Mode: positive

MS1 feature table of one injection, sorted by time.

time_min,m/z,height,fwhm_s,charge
8.03,111.520,1.8e1,5,-
8.03,100.513,1.4e1,6,-
8.07,154.993,2.2e1,8,-
8.07,169.981,1.8e1,4,-
8.08,158.007,2.8e1,12,-
8.10,141.964,3.6e1,6,-
8.11,112.018,5.1e1,55,-
8.11,130.011,1.4e1,5,-
8.12,159.969,1.4e1,10,-
8.13,111.987,2.7e1,14,-
8.14,110.020,3.0e1,41,-
8.14,149.026,2.2e1,5,-
8.15,258.890,1.6e1,8,-
8.15,145.934,1.5e1,9,-
8.19,186.962,5.9e1,22,-
8.20,241.896,1.8e1,3,-
8.22,139.992,2.2e1,16,-
8.23,130.012,1.3e1,6,-
8.24,159.974,2.0e1,7,-
8.24,112.965,1.7e1,5,-
8.26,158.007,2.5e1,6,-
8.30,228.202,5.2e1,7,-
8.30,172.002,1.9e1,6,-
8.34,158.007,2.6e1,7,-
8.35,159.970,1.6e1,6,-
8.35,143.964,1.6e1,6,-
8.39,181.130,1.5e1,6,-
8.41,130.010,1.4e1,11,-
8.41,182.977,1.7e1,5,-
8.44,130.970,6.1e1,69,-
8.45,145.936,1.7e1,6,-
8.47,111.987,2.5e1,10,-
8.47,159.969,1.3e1,4,-
8.48,110.021,2.8e1,5,-
8.49,154.992,2.1e1,6,-
8.49,171.994,1.4e1,4,-
8.50,141.964,4.6e1,23,-
8.51,111.984,2.4e1,6,-
8.52,186.960,5.4e1,9,-
8.52,159.973,1.4e1,6,-
8.54,145.936,2.1e1,6,-
8.55,115.966,2.1e1,5,-
8.55,111.523,1.9e1,8,-
8.57,184.992,1.5e1,5,-
8.57,130.013,1.3e1,3,-
8.59,182.981,1.7e1,4,-
8.61,141.966,3.6e1,3,-
8.65,186.963,5.7e1,33,-
8.65,100.511,2.2e1,31,-
8.65,169.983,1.9e1,21,-
8.67,128.958,6.4e1,4,-
8.69,111.522,1.5e1,22,-
8.71,158.007,2.8e1,25,-
8.72,141.962,4.6e1,4,-
8.73,111.987,2.9e1,14,-
8.74,100.508,1.6e1,3,-
8.77,143.962,2.4e1,6,-
8.78,141.964,4.6e1,19,-
8.79,186.966,6.0e1,4,-
8.79,128.955,6.2e1,66,-
8.83,184.993,1.9e1,7,-
8.83,112.961,1.8e1,8,-
8.83,156.977,1.7e1,6,-
8.84,171.999,1.6e1,14,-
8.85,115.969,2.2e1,35,-
8.89,110.020,3.2e1,40,-
8.90,288.294,1.6e1,5,-
8.90,111.987,2.4e1,11,-
8.90,154.994,1.8e1,4,-
8.90,159.967,1.4e1,8,-
8.91,130.012,1.6e1,3,-
8.92,184.992,1.6e1,6,-
8.95,100.512,2.2e1,5,-
9.00,139.990,2.2e1,7,-
9.01,112.959,1.4e1,7,-
9.02,158.007,2.2e1,9,-
9.03,128.958,5.0e1,6,-
9.05,169.985,1.6e1,3,-
9.06,486.105,4.8e1,5,-
9.08,419.236,3.9e1,5,-
9.08,323.044,1.8e1,3,-
9.08,792.379,1.4e1,6,-
9.09,106.073,1.5e1,4,-
9.09,488.116,1.3e1,3,-
9.10,369.170,3.5e1,3,-
9.11,826.280,2.2e1,2,-
9.11,159.966,1.5e1,9,-
9.12,147.066,2.0e1,6,-
9.12,139.987,2.2e1,4,-
9.12,156.978,1.5e1,5,-
9.12,268.129,1.4e1,4,-
9.13,487.104,3.4e1,10,-
9.13,467.237,3.1e1,10,-
9.13,489.110,2.7e1,9,-
9.13,491.112,1.4e1,4,-
9.13,130.009,1.3e1,3,-
9.14,488.263,3.1e1,9,-
9.14,489.235,3.1e1,5,-
9.15,281.103,4.0e1,6,-
9.15,172.000,1.5e1,4,-
